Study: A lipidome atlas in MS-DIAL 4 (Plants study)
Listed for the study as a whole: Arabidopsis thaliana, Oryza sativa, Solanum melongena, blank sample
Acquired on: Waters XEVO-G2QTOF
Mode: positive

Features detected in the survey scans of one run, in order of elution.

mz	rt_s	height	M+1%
893.531	591	5.6e2	-
167.036	591	5.3e2	-
937.873	591	4.7e2	-
873.571	591	3.1e2	-
859.800	591	1.4e3	-
409.381	591	5.8e2	-
998.676	591	5.6e2	-
114.093	591	5.2e2	-
922.837	591	4.8e2	50
142.124	591	4.7e2	-
195.124	591	4.4e2	-
125.112	591	3.9e2	-
784.582	591	3.3e2	-
1008.886	592	2.0e3	69
279.159	592	1.1e3	-
537.435	592	1.0e3	-
884.815	592	8.8e2	-
418.239	592	5.4e2	-
997.680	592	4.7e2	-
125.108	592	4.4e2	-
1046.904	592	3.7e2	-
998.709	592	3.2e2	-
1037.721	593	1.6e3	-
872.568	593	1.5e3	-
947.870	593	9.0e2	-
758.556	593	7.8e2	-
975.918	593	7.2e2	-
427.366	593	6.1e2	-
682.649	593	3.1e2	-
193.146	593	2.9e2	-
1039.720	595	1.8e3	48
976.881	595	9.3e2	50
536.441	595	9.2e2	-
778.556	595	5.3e2	-
955.805	595	3.7e2	-
171.135	595	2.7e2	-
974.896	596	2.0e3	35
973.883	596	1.9e3	-
874.840	596	1.0e3	-
938.814	596	8.9e2	-
